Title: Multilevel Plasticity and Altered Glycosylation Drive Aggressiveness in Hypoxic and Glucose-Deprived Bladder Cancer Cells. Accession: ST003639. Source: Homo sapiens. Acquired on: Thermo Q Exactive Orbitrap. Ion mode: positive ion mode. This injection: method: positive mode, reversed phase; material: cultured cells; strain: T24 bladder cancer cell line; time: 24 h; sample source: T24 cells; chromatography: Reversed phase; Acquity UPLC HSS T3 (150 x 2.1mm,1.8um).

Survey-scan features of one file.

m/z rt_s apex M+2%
258.065 152 8.2e4 -
232.928 152 7.8e4 -
126.024 152 6.8e4 -
152.071 152 6.6e4 -
98.539 152 6.5e4 -
142.004 152 6.1e4 -
183.051 152 5.9e4 -
136.065 153 2.0e5 -
180.027 153 1.0e5 -
143.126 153 9.6e4 -
143.045 153 7.5e4 -
154.940 153 7.4e4 -
74.033 153 5.9e4 -
156.984 153 5.8e4 -
136.017 154 2.0e5 -
162.949 154 9.5e4 -
122.068 154 6.9e4 -
141.953 154 5.5e4 -
72.938 156 2.5e5 -
126.091 156 1.2e5 -
98.516 156 8.9e4 -
117.006 156 7.3e4 -
90.009 157 3.0e5 -
135.980 157 2.0e5 -
113.932 157 1.8e5 -
347.032 157 1.1e5 -
235.094 157 6.7e4 -
141.127 157 6.6e4 -
206.118 157 5.6e4 -
288.907 157 5.5e4 -
199.097 158 1.2e5 -
297.926 159 1.7e5 -
216.123 159 1.1e5 -
195.174 159 6.6e4 -
87.005 161 6.7e4 -
229.893 161 6.5e4 -
134.097 161 6.2e4 -
164.127 161 6.1e4 -
176.959 161 5.5e4 -
182.190 162 2.4e5 -
251.125 162 2.0e5 -
74.531 162 6.8e4 -
129.055 162 6.1e4 -
298.925 162 5.9e4 -
102.064 162 5.8e4 -
270.042 163 1.8e5 -
181.086 163 1.3e5 -
98.516 163 1.0e5 -
143.045 163 8.6e4 -
195.138 163 6.4e4 -
146.039 163 6.3e4 -
249.939 163 5.8e4 -
190.944 164 1.5e5 -
193.122 164 1.4e5 -
177.091 164 8.1e4 -
309.948 164 7.8e4 -
133.927 164 7.4e4 -
179.118 164 6.8e4 -
152.039 164 6.8e4 -
159.117 164 6.0e4 -
194.115 166 2.3e5 -
113.960 166 1.6e5 -
113.997 166 1.6e5 -
256.063 166 1.5e5 -
130.017 166 6.7e4 -
202.102 166 6.6e4 -
141.914 166 5.8e4 -
183.138 166 5.7e4 -
172.133 167 2.4e5 -
174.092 167 1.5e5 -
199.181 167 6.5e4 -
179.072 167 5.6e4 -
127.983 168 6.6e4 -
281.095 168 6.4e4 -
114.059 168 5.1e4 -
133.065 169 1.4e5 -
109.011 169 7.5e4 -
124.076 169 6.8e4 -
135.061 171 1.9e5 -
143.551 171 1.8e5 -
237.021 171 1.2e5 -
265.016 171 1.2e5 -
283.026 171 1.1e5 -
152.054 171 1.0e5 -
175.112 171 6.7e4 -
225.070 171 6.7e4 -
215.164 171 5.8e4 -
147.080 172 3.1e5 -
423.977 172 1.2e5 -
189.110 172 1.1e5 -
162.949 174 8.4e4 -
197.117 174 7.3e4 -
122.068 174 6.9e4 -
115.968 174 6.6e4 -
309.127 176 2.8e5 -
131.086 176 6.8e4 -
512.476 176 6.3e4 -
154.985 177 1.1e5 -
136.039 177 1.0e5 -
162.974 177 9.1e4 -
174.185 178 1.9e5 -
171.102 178 1.2e5 -
138.063 178 9.4e4 -
125.982 178 6.4e4 -
115.958 178 5.9e4 -
255.044 178 5.5e4 -
197.001 180 2.4e5 -
151.097 180 7.8e4 -
181.159 180 7.7e4 -
143.035 180 7.1e4 -
200.083 180 6.1e4 -
125.991 180 6.1e4 -
133.927 180 5.8e4 -
114.124 180 5.7e4 -
162.071 181 1.6e5 -
143.085 181 1.1e5 -
155.043 181 1.1e5 -
116.002 181 9.6e4 -
462.147 181 6.9e4 -
98.539 181 6.8e4 -
164.126 181 6.2e4 -
188.143 181 6.1e4 -
262.238 182 2.8e5 -
217.047 183 1.0e5 -
219.972 183 9.8e4 -
178.159 183 9.2e4 -
143.045 183 8.1e4 -
179.072 183 7.9e4 -
199.029 183 7.3e4 -
190.123 183 6.3e4 -
249.185 183 6.1e4 -
113.932 185 1.7e5 -
267.157 185 1.1e5 -
209.154 185 1.0e5 -
254.047 185 8.7e4 -
227.164 185 8.5e4 -
113.970 185 7.7e4 -
168.110 185 6.6e4 -
93.070 185 5.7e4 -
136.064 186 2.2e5 -
136.016 186 1.9e5 -
113.960 186 1.7e5 -
181.029 186 1.7e5 -
185.118 186 1.4e5 -
202.144 186 9.5e4 -
143.034 187 8.9e4 -
141.127 187 5.8e4 -
121.029 188 2.1e5 -
239.089 188 1.6e5 -
177.147 188 1.5e5 -
150.951 188 8.2e4 -
168.124 188 7.7e4 -
154.123 188 5.7e4 -
215.164 188 5.6e4 -
284.058 190 3.3e5 -
90.092 190 1.1e5 -
108.001 190 1.0e5 -
127.047 190 6.8e4 -
537.166 190 6.3e4 -
197.037 190 6.3e4 -
251.164 191 2.0e5 -
197.117 192 2.8e5 -
309.167 192 9.0e4 -
193.122 192 6.6e4 -
128.514 192 6.4e4 -
117.006 192 6.3e4 -
302.914 192 6.1e4 -
215.993 193 1.9e5 -
186.185 193 1.1e5 -
190.159 193 8.9e4 -
610.183 193 5.7e4 -
141.914 193 5.5e4 -
159.117 193 5.0e4 -
107.071 195 9.9e4 -
162.100 195 5.9e4 -
167.154 196 1.7e5 -
185.115 196 1.3e5 -
150.091 196 9.5e4 -
309.948 196 7.5e4 -
83.050 196 7.4e4 -
131.086 196 7.0e4 -
462.146 196 5.7e4 -
167.982 197 7.5e4 -
130.043 197 6.6e4 -
121.029 199 2.0e5 -
136.005 199 1.2e5 -
157.083 199 1.1e5 -
113.951 199 9.9e4 -
245.948 199 9.6e4 -
235.154 199 9.5e4 -
204.000 199 7.7e4 -
183.051 199 7.2e4 -
190.123 199 7.2e4 -
227.128 199 6.3e4 -
233.967 199 6.0e4 -
255.043 199 5.6e4 -
113.997 200 1.8e5 -
268.063 200 8.0e4 -
83.086 200 7.5e4 -
134.097 200 6.9e4 -
148.475 200 6.9e4 -
155.043 201 1.2e5 -
512.475 201 8.0e4 -
209.117 201 7.8e4 -
195.174 201 7.0e4 -
74.531 201 6.2e4 -
259.894 202 3.0e5 -
248.164 202 1.3e5 -
225.148 202 8.4e4 -
445.120 202 6.1e4 -
309.227 204 1.3e5 -
289.927 204 6.2e4 -
207.159 205 3.2e5 -
105.493 205 7.8e4 -
71.953 205 5.4e4 -
217.990 206 3.2e5 -
202.017 206 2.4e5 -
206.039 206 2.2e5 -
121.029 206 1.7e5 -
167.143 206 7.5e4 -
537.166 206 6.0e4 -
135.979 207 2.2e5 -
113.931 207 1.9e5 -
113.960 207 1.5e5 -
142.994 207 9.8e4 -
193.159 207 7.3e4 -
153.998 207 7.2e4 -
179.072 207 7.1e4 -
219.113 207 6.8e4 -
202.102 209 7.2e4 -
178.159 209 6.2e4 -
82.020 209 5.0e4 -
183.078 210 1.4e5 -
172.170 210 1.1e5 -
162.091 210 8.3e4 -
281.165 210 7.2e4 -
177.091 210 6.7e4 -
175.112 210 5.6e4 -
160.069 210 4.9e4 -
90.009 211 3.2e5 -
289.027 211 2.7e5 -
273.055 211 1.4e5 -
248.001 211 1.2e5 -
222.961 211 8.3e4 -
162.099 211 6.4e4 -
198.004 212 3.2e5 -
236.050 212 1.5e5 -
169.086 212 1.1e5 -
143.045 212 8.1e4 -
124.076 212 6.5e4 -
172.019 214 7.3e4 -
154.123 214 6.2e4 -
302.914 214 6.0e4 -
136.065 215 1.9e5 -
113.932 215 1.6e5 -
154.940 215 1.1e5 -
149.060 216 1.8e5 -
171.035 216 1.5e5 -
285.894 216 1.2e5 -
159.033 216 1.2e5 -
218.952 216 9.9e4 -
225.110 216 6.3e4 -
181.086 217 2.5e5 -
121.029 217 1.9e5 -
151.047 217 9.9e4 -
168.124 217 7.1e4 -
249.185 217 6.5e4 -
206.118 217 6.0e4 -
610.183 217 5.9e4 -
244.227 219 1.5e5 -
144.037 219 1.0e5 -
101.985 219 8.3e4 -
143.045 219 8.3e4 -
109.011 219 7.1e4 -
199.180 219 6.7e4 -
192.175 219 6.5e4 -
109.076 219 6.4e4 -
136.038 219 6.4e4 -
141.127 219 6.2e4 -
258.897 220 9.8e4 -
98.516 220 7.5e4 -
295.968 220 7.2e4 -
163.028 220 6.1e4 -
217.047 220 6.1e4 -
181.159 220 5.9e4 -
155.000 221 2.5e5 -
136.016 221 1.9e5 -
125.994 221 1.4e5 -
98.518 221 1.3e5 -
141.968 221 9.9e4 -
143.033 221 9.8e4 -
114.098 221 9.3e4 -
134.097 221 6.2e4 -
90.522 222 8.0e4 -
81.517 222 7.8e4 -
138.063 222 7.7e4 -
182.994 222 6.6e4 -
113.957 224 3.4e5 -
154.979 224 2.4e5 -
143.030 224 1.7e5 -
110.014 224 1.6e5 -
125.978 224 1.4e5 -
182.971 224 1.3e5 -
98.507 224 1.3e5 -
141.949 224 1.0e5 -
114.085 224 9.9e4 -
149.013 224 9.1e4 -
84.077 224 8.9e4 -
102.007 224 7.7e4 -
120.017 224 6.4e4 -
167.001 224 6.1e4 -
113.972 225 2.3e5 -
155.003 225 2.1e5 -
268.063 225 1.0e5 -
125.995 225 1.0e5 -
114.099 225 8.1e4 -
204.000 225 6.9e4 -
150.951 225 6.8e4 -
209.154 225 6.8e4 -
181.170 226 2.2e5 -
113.960 226 1.7e5 -
154.983 226 1.3e5 -
183.000 226 1.3e5 -
102.040 226 9.9e4 -
84.086 226 9.3e4 -
199.029 226 8.6e4 -
149.034 226 8.1e4 -
110.016 226 7.9e4 -
199.988 226 7.8e4 -
136.032 228 3.0e5 -
199.130 228 2.9e5 -
102.028 228 8.9e4 -
179.118 228 8.6e4 -
178.159 228 8.0e4 -
179.072 228 6.7e4 -
215.125 228 6.5e4 -
177.149 229 2.7e5 -
143.050 229 1.7e5 -
113.960 229 1.7e5 -
110.027 229 1.5e5 -
154.984 229 1.5e5 -
281.953 229 1.2e5 -
101.097 229 1.1e5 -
90.531 229 8.7e4 -
401.874 229 7.8e4 -
98.539 229 6.9e4 -
83.537 230 2.1e5 -
194.966 230 1.7e5 -
158.949 230 1.2e5 -
164.107 230 9.6e4 -
117.006 230 9.0e4 -
80.025 230 6.7e4 -
153.998 230 6.3e4 -
246.946 231 2.9e5 -
121.029 231 2.0e5 -
159.117 231 8.7e4 -
182.998 231 6.7e4 -
302.914 231 6.5e4 -
147.034 233 1.7e5 -
120.528 233 1.1e5 -
165.051 234 7.7e4 -
200.083 234 7.1e4 -
225.029 234 7.1e4 -
108.045 234 7.0e4 -
93.071 234 6.0e4 -
102.063 234 5.9e4 -
154.938 235 1.5e5 -
156.138 235 7.4e4 -
221.017 236 1.5e5 -
199.180 236 8.2e4 -
98.518 236 6.9e4 -
91.055 236 6.3e4 -
290.269 238 1.7e5 -
79.019 238 1.4e5 -
99.045 238 6.9e4 -
160.987 238 6.1e4 -
145.044 238 6.0e4 -
136.016 239 1.9e5 -
216.196 239 9.5e4 -
143.034 239 9.1e4 -
200.165 239 8.0e4 -
110.105 239 5.9e4 -
181.159 239 5.8e4 -
178.991 240 1.7e5 -
285.167 240 1.1e5 -
148.475 240 1.0e5 -
215.125 240 7.2e4 -
134.097 240 6.5e4 -
195.994 241 1.8e5 -
218.139 241 1.5e5 -
143.049 241 1.3e5 -
110.060 241 8.7e4 -
167.982 241 8.1e4 -
190.123 241 7.2e4 -
153.055 241 5.3e4 -
129.979 243 2.9e5 -
125.964 243 1.6e5 -
201.112 243 1.5e5 -
162.949 243 7.9e4 -
215.164 243 6.4e4 -
